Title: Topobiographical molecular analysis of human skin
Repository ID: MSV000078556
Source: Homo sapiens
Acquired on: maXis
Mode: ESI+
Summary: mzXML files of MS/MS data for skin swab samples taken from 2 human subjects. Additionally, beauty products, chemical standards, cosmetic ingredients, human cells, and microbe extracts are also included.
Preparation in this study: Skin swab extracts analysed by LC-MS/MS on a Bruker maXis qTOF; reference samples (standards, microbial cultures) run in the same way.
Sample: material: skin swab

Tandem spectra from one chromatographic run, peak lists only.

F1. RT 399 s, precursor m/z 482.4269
102.067 56;
113.132 69;
133.086 264;
141.110 67;
177.111 157;
191.132 52;
221.138 94;
239.151 60;
243.155 90;
257.249 62;
283.175 337;
315.289 75;
403.317 58;
431.314 92;
449.323 96;
465.378 999;
466.381 367;
467.386 90

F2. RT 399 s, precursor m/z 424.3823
133.085 240;
177.112 117;
213.221 44;
221.136 53;
239.148 252;
257.250 118;
301.273 61;
407.336 999;
408.339 246

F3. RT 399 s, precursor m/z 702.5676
133.084 181;
177.115 76;
182.121 64;
257.143 71;
271.265 99;
315.286 74;
342.280 87;
365.128 74;
371.453 66;
503.308 66;
504.308 94;
587.417 145;
605.421 999;
606.427 321;
675.278 66;
685.511 393;
686.518 224;
687.522 94

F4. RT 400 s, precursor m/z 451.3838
124.082 126;
127.147 117;
133.086 999;
144.077 145;
169.195 205;
177.111 540;
195.127 136;
213.216 187;
221.140 177;
239.149 142;
254.147 142;
257.242 237;
283.174 281;
284.179 155;
301.275 152;
340.714 155;
351.201 193;
407.341 183

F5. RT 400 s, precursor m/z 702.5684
177.115 245;
221.139 245;
265.166 274;
271.268 162;
278.168 127;
283.259 186;
292.851 132;
309.191 220;
341.266 181;
342.261 171;
355.290 122;
389.238 157;
587.412 137;
605.424 999;
606.433 685;
685.504 720;
686.517 274;
687.512 171

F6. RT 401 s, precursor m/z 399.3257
111.084 328;
116.106 271;
133.085 300;
166.068 271;
175.012 328;
197.185 300;
199.094 328;
201.098 385;
221.139 300;
271.215 357;
311.296 999;
332.232 285;
341.284 285;
357.234 285;
379.330 271;
380.323 457;
381.195 285;
397.289 414

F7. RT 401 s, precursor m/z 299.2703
97.067 130;
109.098 120;
117.093 70;
119.087 74;
125.096 116;
141.125 95;
161.130 84;
165.163 91;
177.091 70;
235.100 91;
239.232 88;
245.222 186;
257.247 334;
258.251 204;
261.263 95;
275.256 158;
281.252 74;
297.241 999

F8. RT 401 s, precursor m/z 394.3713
133.084 493;
147.095 55;
147.114 58;
149.130 58;
151.095 71;
164.813 73;
173.103 60;
177.111 168;
195.122 763;
272.254 58;
296.188 63;
312.259 94;
323.774 58;
333.296 58;
377.326 999;
378.292 79;
378.327 202;
379.329 118

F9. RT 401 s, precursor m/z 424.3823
133.086 234;
134.089 47;
151.097 47;
169.196 40;
177.112 149;
195.119 50;
221.137 79;
239.150 356;
240.150 51;
257.248 98;
301.276 41;
318.197 50;
407.337 999;
408.340 274;
409.347 40

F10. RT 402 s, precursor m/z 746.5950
117.090 101;
133.087 372;
177.113 222;
219.117 105;
221.139 323;
263.178 98;
271.265 192;
283.259 98;
309.194 195;
315.287 113;
353.220 116;
441.272 128;
547.329 222;
631.444 105;
649.447 488;
650.453 240;
729.538 999;
730.534 635

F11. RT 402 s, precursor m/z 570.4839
133.087 126;
177.112 132;
183.212 72;
221.138 108;
222.148 87;
265.164 89;
287.176 76;
297.247 96;
315.289 81;
371.227 338;
372.230 94;
418.349 62;
509.395 74;
553.430 999;
554.434 342;
555.435 55;
560.453 55;
568.443 91

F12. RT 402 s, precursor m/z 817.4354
101.059 160;
105.034 398;
111.044 251;
129.054 159;
177.091 999;
178.096 258;
201.112 359;
273.169 289;
345.131 153;
377.194 170;
378.201 169;
441.207 421;
495.256 293;
545.235 325;
599.282 179;
695.363 211;
813.444 205;
814.446 172

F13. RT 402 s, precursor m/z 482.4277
133.086 317;
177.112 158;
183.212 74;
221.139 65;
271.263 58;
283.175 650;
284.175 72;
315.292 66;
465.378 999;
466.382 239;
467.377 93

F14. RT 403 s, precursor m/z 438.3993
113.135 62;
133.086 524;
134.089 85;
135.119 67;
177.112 177;
179.118 65;
195.120 107;
196.126 62;
221.137 72;
239.149 997;
240.155 67;
241.152 95;
271.268 115;
296.177 60;
309.189 85;
421.352 999;
422.354 365;
423.367 112

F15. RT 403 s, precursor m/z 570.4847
116.106 81;
133.084 106;
177.114 154;
183.208 95;
221.140 187;
227.239 87;
265.164 233;
271.260 100;
315.286 157;
371.226 490;
372.226 108;
384.236 68;
472.787 70;
553.429 999;
554.436 349;
555.434 168;
568.438 95;
568.940 97

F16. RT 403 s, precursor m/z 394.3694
133.085 332;
133.107 78;
158.106 85;
177.086 228;
177.112 199;
183.210 78;
195.121 999;
196.126 127;
228.138 85;
235.054 78;
271.261 124;
301.121 78;
302.129 78;
312.264 98;
375.317 75;
377.184 75;
377.326 872;
378.331 351

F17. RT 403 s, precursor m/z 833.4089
89.059 509;
113.064 454;
133.087 672;
177.107 999;
211.088 400;
227.202 454;
315.288 690;
329.700 472;
341.258 400;
507.406 400;
562.747 418;
732.486 491;
737.506 708;
738.509 781;
800.598 491;
817.589 781;
827.571 418;
831.559 454

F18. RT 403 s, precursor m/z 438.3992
113.131 42;
133.085 218;
151.095 79;
177.113 164;
183.209 53;
195.124 51;
221.138 47;
239.148 970;
240.151 71;
271.263 51;
315.285 52;
421.353 999;
422.355 313;
423.365 51

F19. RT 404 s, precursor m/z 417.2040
101.055 281;
105.034 999;
122.067 218;
151.096 229;
162.988 218;
177.091 604;
178.100 229;
203.025 250;
208.143 271;
257.067 520;
275.081 364;
307.053 229;
318.193 229;
385.116 229;
398.319 229;
403.132 302;
407.244 239;
415.243 291

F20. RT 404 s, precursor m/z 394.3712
105.033 70;
133.086 225;
143.003 56;
151.094 91;
172.066 56;
177.087 72;
177.111 158;
183.211 58;
195.123 999;
196.130 116;
227.241 53;
228.132 60;
239.237 53;
312.261 58;
333.298 93;
341.240 53;
377.326 890;
378.331 265

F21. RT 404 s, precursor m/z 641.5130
133.086 351;
177.111 370;
183.209 208;
221.135 316;
282.826 116;
283.174 131;
283.265 123;
309.194 235;
315.291 127;
325.198 390;
326.196 201;
337.106 648;
338.111 216;
341.171 999;
343.170 123;
435.324 170;
459.281 208;
623.426 116

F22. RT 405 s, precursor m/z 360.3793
91.053 218;
105.034 508;
109.100 81;
111.122 90;
129.054 213;
133.088 154;
159.027 98;
163.075 999;
164.078 248;
178.998 81;
196.140 94;
215.091 149;
255.196 141;
268.301 149;
271.156 184;
290.301 94;
298.179 90;
324.239 90

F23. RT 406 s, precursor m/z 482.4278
133.086 220;
177.111 140;
183.213 59;
195.120 59;
221.137 77;
239.147 41;
283.175 713;
284.179 109;
315.292 48;
465.379 999;
466.381 244;
467.388 57

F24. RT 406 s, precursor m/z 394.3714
107.070 77;
113.135 40;
125.091 40;
127.148 63;
133.086 164;
153.993 53;
177.109 79;
183.209 59;
195.124 999;
196.127 226;
197.124 50;
199.125 42;
322.352 42;
353.178 63;
377.325 694;
378.268 46;
378.328 110;
379.332 44

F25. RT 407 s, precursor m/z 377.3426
101.061 92;
105.032 165;
107.069 173;
111.044 144;
133.085 481;
149.067 88;
154.025 104;
177.091 229;
177.110 148;
183.211 112;
195.122 999;
196.126 144;
197.125 156;
202.118 92;
275.280 88;
315.182 88;
341.263 193;
342.267 92

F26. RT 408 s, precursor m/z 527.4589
105.034 53;
133.085 180;
177.091 79;
177.112 176;
183.213 60;
221.138 69;
239.151 42;
271.264 45;
315.288 81;
327.203 460;
328.204 92;
509.405 999;
510.408 341;
511.409 54

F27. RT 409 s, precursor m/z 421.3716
111.007 212;
127.148 155;
129.019 130;
133.085 449;
139.001 188;
157.013 151;
177.113 208;
183.212 155;
185.081 355;
213.077 200;
217.032 175;
227.238 122;
239.149 999;
240.151 159;
259.153 359;
273.098 175;
329.161 167;
362.228 155

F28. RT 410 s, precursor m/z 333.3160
89.061 67;
105.034 64;
127.148 67;
131.003 64;
133.086 261;
141.166 121;
142.167 64;
149.060 725;
150.061 99;
151.096 999;
152.101 54;
184.204 60;
235.042 73;
254.031 76;
312.146 80;
331.204 60;
331.255 80

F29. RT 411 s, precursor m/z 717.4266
101.057 627;
111.045 744;
139.133 451;
201.110 744;
203.179 470;
253.094 490;
274.173 607;
281.250 490;
351.248 490;
363.271 823;
474.283 490;
495.253 607;
496.267 647;
513.268 862;
514.273 999;
603.389 470;
605.373 509;
715.444 588

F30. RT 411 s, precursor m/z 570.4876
133.087 124;
161.120 71;
177.111 149;
183.210 115;
221.142 91;
265.171 63;
266.168 52;
271.261 154;
315.288 174;
327.203 74;
353.221 66;
371.228 658;
372.233 55;
413.371 60;
553.431 999;
554.433 292;
555.434 82;
567.348 137

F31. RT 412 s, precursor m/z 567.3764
133.085 177;
141.166 53;
147.047 57;
166.091 51;
177.113 201;
221.141 79;
223.154 51;
265.164 89;
271.262 65;
327.203 61;
371.226 321;
372.231 67;
409.309 53;
465.379 63;
483.268 57;
509.407 67;
553.432 999;
554.433 162

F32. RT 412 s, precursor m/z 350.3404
107.067 98;
113.132 62;
130.991 62;
133.085 225;
139.999 81;
142.167 62;
151.097 999;
152.103 137;
183.211 68;
263.246 68;
307.245 65;
333.300 124;
334.305 94

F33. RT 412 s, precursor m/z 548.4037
101.060 130;
117.050 118;
129.052 196;
201.113 314;
273.171 975;
274.171 188;
288.042 118;
313.236 999;
314.244 416;
331.249 135;
401.219 432;
402.215 130;
513.343 355;
531.350 249;
532.347 139;
537.001 147;
545.337 147;
546.368 143

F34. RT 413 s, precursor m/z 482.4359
133.087 210;
177.111 166;
178.114 43;
183.210 78;
221.140 55;
239.144 75;
265.164 49;
283.175 999;
284.179 189;
315.293 43;
399.304 78;
400.310 68;
465.378 901;
466.382 217;
467.386 53

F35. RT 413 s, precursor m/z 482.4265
133.086 150;
177.113 171;
183.208 60;
221.138 69;
239.150 79;
265.164 57;
271.262 50;
283.176 740;
284.177 99;
315.290 44;
399.309 56;
400.313 56;
465.377 999;
466.382 319

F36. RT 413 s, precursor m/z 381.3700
105.070 796;
117.071 375;
119.082 406;
125.133 359;
131.087 359;
133.100 999;
141.165 406;
143.085 453;
145.100 858;
147.118 921;
151.147 375;
159.117 999;
166.091 375;
233.224 453;
241.194 593;
255.210 749;
261.260 593;
288.272 375

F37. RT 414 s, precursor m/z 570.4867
133.086 214;
177.113 157;
183.209 72;
221.140 182;
265.166 63;
271.265 76;
283.178 65;
315.291 132;
327.202 59;
353.221 65;
359.317 59;
371.229 595;
372.235 92;
373.231 70;
553.431 999;
554.434 415;
555.437 59;
567.350 99

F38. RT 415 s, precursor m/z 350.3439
89.063 44;
105.068 44;
107.067 55;
119.087 42;
127.145 48;
133.086 121;
142.170 62;
151.097 999;
152.098 75;
158.997 44;
183.209 75;
237.040 44;
305.877 42;
333.300 169;
335.287 48;
348.264 46

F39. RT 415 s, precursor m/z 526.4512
133.086 175;
151.098 44;
177.111 157;
183.209 74;
221.137 129;
239.144 68;
265.165 61;
283.175 88;
309.190 66;
310.200 55;
315.293 69;
327.201 783;
328.206 134;
329.207 52;
451.309 69;
509.404 999;
510.407 324;
511.406 88

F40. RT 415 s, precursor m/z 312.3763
105.035 954;
123.117 261;
133.102 397;
149.025 363;
149.060 999;
179.142 227;
190.128 216;
199.178 250;
233.135 272

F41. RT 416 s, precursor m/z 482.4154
127.149 59;
133.086 143;
134.109 42;
169.002 47;
177.112 145;
183.210 101;
193.128 47;
221.138 66;
239.143 55;
283.175 921;
284.176 94;
399.311 55;
400.312 44;
402.309 59;
465.378 999;
465.446 44;
466.383 348;
467.386 77

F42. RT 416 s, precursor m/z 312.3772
105.035 253;
115.077 229;
135.044 181;
149.057 999;
163.077 229;
193.158 253;
227.242 277;
261.253 229;
271.262 265

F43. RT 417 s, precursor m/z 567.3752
133.085 364;
134.953 178;
143.000 203;
177.112 246;
197.104 203;
198.015 195;
221.138 195;
239.147 178;
265.150 186;
270.185 186;
271.261 178;
327.207 203;
340.157 195;
371.227 999;
537.000 186;
553.430 999;
554.444 212;
565.359 229

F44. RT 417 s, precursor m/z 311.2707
105.072 863;
161.133 999;
202.016 908;
211.151 908;
257.861 863;
261.256 863;
265.243 863;
295.227 863

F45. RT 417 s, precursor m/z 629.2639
117.089 508;
139.072 360;
141.119 409;
163.078 426;
171.123 360;
253.177 409;
261.105 377;
305.230 377;
309.276 819;
325.156 377;
371.230 377;
410.150 442;
414.344 409;
429.235 409;
431.343 377;
445.371 999;
479.782 426;
574.871 393

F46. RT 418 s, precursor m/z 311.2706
128.061 571;
152.114 571;
207.109 599;
208.020 571;
234.156 657;
252.254 657;
254.247 657;
277.220 542;
291.206 542;
293.248 999;
309.136 400

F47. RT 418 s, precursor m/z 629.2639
105.033 971;
107.085 742;
129.094 628;
132.088 657;
139.079 628;
147.984 685;
151.071 628;
165.081 657;
195.075 600;
252.159 742;
287.085 657;
294.226 628;
298.175 714;
309.164 657;
411.355 942;
419.235 999;
611.459 714;
626.426 657

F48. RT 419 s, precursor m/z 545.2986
107.007 571;
111.038 428;
121.105 612;
133.088 489;
142.937 815;
173.100 489;
190.959 510;
237.070 591;
255.155 571;
259.758 550;
274.193 489;
281.063 448;
289.214 774;
377.265 999;
397.289 510;
441.326 938;
447.327 448;
543.428 489

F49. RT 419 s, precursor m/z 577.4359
107.049 72;
107.087 110;
109.096 47;
133.101 68;
159.117 70;
161.135 47;
267.160 99;
285.262 47;
303.184 152;
397.347 999;
398.349 567;
399.356 51;
415.358 140;
472.316 51;
495.370 123;
513.373 57;
575.336 55;
575.412 476

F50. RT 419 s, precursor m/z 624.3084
105.034 354;
163.076 999;
164.079 251;
203.120 50;
221.118 245;
222.122 55;
232.149 55;
319.662 55;
369.129 125;
369.333 50;
370.177 57;
371.131 52;
401.316 50;
412.275 50;
427.171 114;
428.179 55;
622.028 66;
622.375 59

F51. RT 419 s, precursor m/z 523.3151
133.086 101;
177.111 83;
315.287 50;
327.202 206;
421.350 50;
443.334 999;
444.335 328;
509.405 452;
510.410 62;
521.211 104

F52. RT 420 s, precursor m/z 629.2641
105.032 755;
135.080 599;
147.076 466;
163.078 777;
165.078 466;
168.111 444;
231.142 488;
255.123 488;
259.101 510;
261.113 999;
274.183 555;
317.232 599;
337.107 644;
341.780 510;
379.198 466;
451.234 466;
500.366 555;
613.483 510

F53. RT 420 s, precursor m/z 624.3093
105.034 256;
106.035 76;
107.085 55;
147.906 55;
163.075 999;
164.079 163;
165.083 155;
183.118 100;
221.117 146;
283.184 55;
283.261 55;
323.087 57;
333.276 55;
361.885 62;
369.134 251;
429.374 62;
462.285 62;
598.457 57

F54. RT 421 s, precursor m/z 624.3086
105.033 243;
163.075 999;
164.080 155;
221.118 173;
369.132 81;
427.172 74;
429.378 47;
604.928 46;
622.021 60

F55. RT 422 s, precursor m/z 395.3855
105.070 112;
107.085 152;
111.119 90;
133.087 171;
143.085 91;
145.102 354;
147.118 101;
157.100 113;
159.117 162;
177.114 121;
187.147 93;
195.122 630;
196.125 71;
201.163 112;
213.165 75;
275.270 76;
377.327 999;
378.330 344

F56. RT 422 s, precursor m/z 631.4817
124.080 132;
143.096 113;
158.163 118;
161.115 108;
261.106 325;
317.172 141;
337.098 146;
340.223 108;
395.362 137;
409.126 443;
410.129 198;
469.310 113;
472.318 108;
498.051 123;
507.197 184;
623.936 118;
629.237 999;
629.405 137

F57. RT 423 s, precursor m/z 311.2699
92.063 769;
105.037 922;
135.043 999;
139.152 653;
178.055 769;
186.168 961;
227.235 769;
253.158 769;
293.279 769

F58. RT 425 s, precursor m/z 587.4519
113.060 274;
117.089 285;
133.087 999;
135.112 274;
142.939 297;
201.172 309;
220.911 321;
293.215 274;
297.177 369;
372.288 274;
457.313 285;
509.404 999;
539.376 297;
572.305 357;
578.917 535;
579.418 535;
584.301 333;
585.902 369

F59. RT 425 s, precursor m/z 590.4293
122.065 92;
133.088 92;
199.128 95;
212.123 103;
292.204 92;
324.999 92;
377.219 125;
469.357 99;
480.808 99;
483.278 129;
509.409 242;
578.902 301;
579.407 129;
579.918 103;
581.902 136;
587.426 999;
587.926 658;
588.425 151

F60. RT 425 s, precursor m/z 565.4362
131.070 244;
133.086 343;
144.085 191;
146.101 206;
177.113 381;
199.125 191;
204.136 191;
289.162 290;
311.260 297;
317.285 191;
482.413 542;
487.360 694;
488.369 427;
548.878 198;
556.900 579;
557.395 999;
557.903 435;
559.876 313

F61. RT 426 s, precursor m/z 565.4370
102.067 145;
117.094 150;
133.085 510;
134.087 161;
189.117 167;
329.313 150;
373.331 140;
406.250 156;
482.402 145;
483.408 140;
546.366 167;
548.385 183;
556.895 999;
557.397 596;
557.893 419;
562.406 145;
563.338 161;
563.375 210

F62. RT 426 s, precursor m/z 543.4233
133.086 467;
155.098 129;
177.109 154;
195.136 114;
267.161 114;
276.153 139;
400.202 124;
462.949 129;
507.503 214;
508.569 134;
519.776 134;
529.389 129;
534.885 999;
535.386 338;
535.896 214;
537.366 254;
538.365 174;
540.438 199

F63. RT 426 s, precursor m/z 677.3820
239.085 284;
243.117 269;
251.232 215;
285.847 200;
333.240 207;
337.107 292;
365.136 907;
366.139 430;
413.261 238;
496.367 192;
557.402 999;
558.408 661;
559.404 207;
575.425 207;
577.421 223;
618.901 207;
674.467 261;
675.457 215

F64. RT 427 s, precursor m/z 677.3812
142.942 174;
221.187 135;
239.084 174;
287.138 188;
309.127 212;
311.297 135;
329.218 164;
337.103 487;
365.135 314;
366.142 174;
514.391 140;
557.398 999;
558.405 536;
573.400 174;
576.409 236;
577.421 222;
597.455 169;
626.929 188

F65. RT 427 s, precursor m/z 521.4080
124.078 112;
133.085 301;
177.109 104;
245.081 120;
265.171 131;
276.152 96;
285.269 147;
377.215 116;
391.348 100;
406.250 170;
415.754 100;
417.254 96;
512.870 999;
513.372 745;
513.868 490;
514.373 104;
515.342 733;
515.853 220

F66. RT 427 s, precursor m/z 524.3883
133.084 193;
201.110 109;
221.139 122;
285.274 103;
330.238 106;
414.763 93;
416.318 106;
512.868 615;
513.373 536;
513.868 384;
515.350 493;
515.851 302;
516.358 114;
521.219 114;
521.384 999;
521.885 991;
522.395 313;
522.884 112

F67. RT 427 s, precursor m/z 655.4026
121.028 89;
139.088 89;
146.094 100;
177.110 112;
221.136 89;
222.154 89;
268.149 89;
311.181 100;
349.783 93;
419.252 100;
461.213 93;
465.827 108;
554.434 135;
572.460 120;
575.348 104;
575.415 999;
576.417 316;
653.419 108

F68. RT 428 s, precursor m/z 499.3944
133.084 182;
177.091 65;
177.120 61;
283.174 67;
295.688 75;
326.305 61;
371.786 73;
384.236 69;
392.749 129;
450.806 75;
482.840 75;
487.306 93;
490.859 999;
491.359 768;
491.859 226;
492.369 297;
493.334 427;
493.839 285

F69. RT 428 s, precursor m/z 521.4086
101.030 119;
105.072 103;
117.089 99;
125.137 103;
133.085 259;
177.116 99;
267.161 115;
321.170 115;
405.025 99;
416.326 103;
439.161 103;
472.809 119;
490.859 111;
496.225 119;
512.874 999;
513.373 382;
513.873 107;
515.353 181

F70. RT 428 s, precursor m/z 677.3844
147.114 320;
156.082 282;
195.066 282;
198.043 397;
282.184 282;
314.226 295;
327.131 320;
337.104 435;
338.100 282;
343.244 320;
365.136 756;
366.140 819;
469.357 269;
557.402 563;
558.405 832;
597.465 999;
611.415 282;
673.479 320

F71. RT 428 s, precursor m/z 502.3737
133.085 128;
177.109 95;
243.153 126;
276.157 97;
375.194 74;
392.750 130;
393.250 93;
435.195 81;
490.860 749;
491.358 498;
491.860 230;
493.334 439;
493.835 240;
494.339 190;
499.371 999;
499.873 643;
500.333 83;
500.376 296

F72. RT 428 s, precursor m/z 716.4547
115.110 70;
127.042 70;
159.142 79;
227.124 61;
251.084 61;
305.178 64;
369.260 86;
372.165 76;
402.249 70;
409.337 67;
430.261 70;
560.076 70;
601.428 281;
619.440 999;
620.448 360;
621.441 76;
635.413 98;
700.467 64

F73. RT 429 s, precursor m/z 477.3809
102.069 78;
133.086 84;
232.132 62;
265.166 60;
309.192 50;
349.776 60;
362.219 70;
370.738 88;
373.214 52;
382.220 51;
460.335 99;
468.846 999;
469.347 512;
469.846 116;
471.323 342;
471.825 270;
472.833 66;
475.311 70

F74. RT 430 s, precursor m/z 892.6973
127.149 92;
171.141 88;
177.112 152;
223.148 95;
242.164 103;
309.191 172;
330.310 114;
331.185 88;
482.224 92;
529.327 107;
613.363 88;
791.584 152;
795.546 999;
796.547 236;
797.547 122;
875.627 454;
876.638 381;
877.636 99
